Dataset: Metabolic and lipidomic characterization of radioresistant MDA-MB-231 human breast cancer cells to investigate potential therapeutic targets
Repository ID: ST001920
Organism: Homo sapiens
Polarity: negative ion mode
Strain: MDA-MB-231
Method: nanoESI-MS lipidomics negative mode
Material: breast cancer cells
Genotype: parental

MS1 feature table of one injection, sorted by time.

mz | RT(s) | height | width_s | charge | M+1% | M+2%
1042.2 | 63 | 2.9e3 | 5 | - | - | -
640.2 | 63 | 2.9e3 | 2 | - | - | -
1087.6 | 63 | 2.8e3 | 3 | - | - | -
818.1 | 63 | 2.7e3 | 1 | - | - | -
634.0 | 63 | 2.7e3 | 8 | - | - | -
777.5 | 63 | 2.5e3 | 3 | - | - | -
568.2 | 63 | 5.8e3 | 7 | - | - | -
758.1 | 63 | 4.6e3 | 10 | - | - | -
838.5 | 63 | 2.3e3 | 3 | - | - | -
611.3 | 63 | 6.0e3 | 5 | - | - | -
810.1 | 63 | 3.0e3 | 1 | - | - | -
1068.1 | 63 | 2.9e3 | 2 | - | - | -
557.0 | 63 | 4.6e3 | 6 | - | - | -
593.2 | 63 | 3.2e3 | 6 | - | - | -
581.3 | 63 | 3.1e3 | 13 | - | - | -
624.0 | 63 | 3.0e3 | 3 | - | - | -
616.8 | 63 | 2.8e3 | 4 | - | - | -
512.1 | 63 | 2.7e3 | 5 | - | - | -
642.0 | 63 | 2.6e3 | 10 | - | - | -
745.6 | 63 | 2.5e3 | 9 | - | - | -
1012.4 | 63 | 2.4e3 | 5 | - | - | -
864.4 | 63 | 2.3e3 | 1 | - | - | -
1062.7 | 63 | 2.3e3 | 5 | - | - | -
861.6 | 63 | 4.6e3 | 5 | - | - | -
844.5 | 63 | 2.9e3 | 10 | - | - | -
1066.0 | 63 | 2.8e3 | 10 | - | - | -
1063.6 | 63 | 2.7e3 | 10 | - | - | -
596.2 | 63 | 6.0e3 | 7 | - | - | -
551.2 | 63 | 3.5e3 | 9 | - | - | -
775.6 | 63 | 3.4e3 | 6 | - | - | -
761.8 | 63 | 3.3e3 | 1 | - | - | -
812.7 | 63 | 3.0e3 | 2 | - | - | -
615.2 | 63 | 3.0e3 | 5 | - | - | -
818.1 | 63 | 2.7e3 | 1 | - | - | -
771.6 | 63 | 2.3e3 | 2 | - | - | -
1014.5 | 63 | 2.3e3 | 6 | 1 | 59 | -
615.9 | 63 | 6.2e3 | 7 | - | - | -
509.3 | 63 | 6.2e3 | 2 | - | - | -
606.8 | 63 | 4.5e3 | 8 | - | - | -
593.3 | 63 | 4.2e3 | 5 | - | - | -
557.5 | 63 | 4.1e3 | 6 | - | - | -
589.2 | 63 | 3.9e3 | 3 | - | - | -
817.5 | 63 | 2.4e3 | 8 | - | - | -
622.4 | 64 | 2.6e3 | 11 | - | - | -
621.1 | 64 | 2.5e3 | 9 | - | - | -
1063.2 | 64 | 2.3e3 | 6 | - | - | -
886.6 | 64 | 5.6e3 | 13 | - | - | -
748.6 | 64 | 5.2e3 | 4 | - | - | -
539.3 | 64 | 5.1e3 | 3 | - | - | -
759.2 | 64 | 3.9e3 | 8 | - | - | -
534.3 | 64 | 3.9e3 | 4 | - | - | -
1088.7 | 64 | 2.5e3 | 7 | - | - | -
759.6 | 64 | 5.7e3 | 6 | - | - | -
508.7 | 64 | 5.0e3 | 4 | - | - | -
834.6 | 64 | 4.0e3 | 6 | - | - | -
762.3 | 64 | 2.9e3 | 8 | - | - | -
569.4 | 64 | 2.6e3 | 2 | - | - | -
623.0 | 64 | 2.6e3 | 5 | - | - | -
550.1 | 64 | 3.8e3 | 4 | - | - | -
774.5 | 64 | 3.6e3 | 15 | - | - | -
775.9 | 64 | 2.6e3 | 1 | - | - | -
631.2 | 64 | 2.4e3 | 1 | - | - | -
624.3 | 64 | 2.3e3 | 6 | - | - | -
595.6 | 64 | 4.8e3 | 2 | - | - | -
862.6 | 64 | 3.5e3 | 8 | - | - | -
614.9 | 64 | 3.4e3 | 3 | - | - | -
844.4 | 64 | 2.3e3 | 3 | - | - | -
784.0 | 64 | 3.8e3 | 5 | - | - | -
818.6 | 64 | 3.7e3 | 3 | - | - | -
556.5 | 64 | 3.4e3 | 2 | - | - | -
598.2 | 64 | 3.0e3 | 11 | - | - | -
551.4 | 64 | 3.0e3 | 2 | - | - | -
831.7 | 64 | 2.9e3 | 12 | - | - | -
632.1 | 64 | 2.9e3 | 7 | - | - | -
1037.6 | 64 | 2.5e3 | 8 | - | - | -
792.5 | 64 | 2.5e3 | 5 | - | - | -
1040.6 | 64 | 3.5e3 | 6 | 1 | 83 | -
1068.9 | 64 | 3.0e3 | 11 | - | - | -
718.7 | 64 | 2.8e3 | 1 | - | - | -
777.5 | 64 | 2.3e3 | 4 | - | - | -
832.5 | 64 | 3.0e3 | 12 | - | - | -
1066.2 | 64 | 2.9e3 | 18 | - | - | -
583.6 | 65 | 5.2e3 | 8 | - | - | -
538.6 | 65 | 4.6e3 | 5 | - | - | -
606.4 | 65 | 3.4e3 | 4 | - | - | -
589.7 | 65 | 3.4e3 | 7 | - | - | -
1066.0 | 65 | 3.0e3 | 12 | - | - | -
889.6 | 65 | 2.7e3 | 4 | - | - | -
771.7 | 65 | 2.4e3 | 2 | - | - | -
1058.3 | 65 | 2.3e3 | 2 | - | - | -
835.7 | 65 | 6.4e3 | 7 | 1 | 51 | -
806.6 | 65 | 3.6e3 | 8 | - | - | -
819.5 | 65 | 3.1e3 | 7 | - | - | -
633.1 | 65 | 2.9e3 | 6 | - | - | -
722.6 | 65 | 2.5e3 | 8 | - | - | -
1038.1 | 65 | 2.5e3 | 1 | 1 | 90 | -
790.4 | 65 | 5.0e3 | 10 | 1 | 52 | -
718.5 | 65 | 4.0e3 | 4 | - | - | -
510.3 | 65 | 3.7e3 | 9 | - | - | -
533.2 | 65 | 3.4e3 | 9 | - | - | -
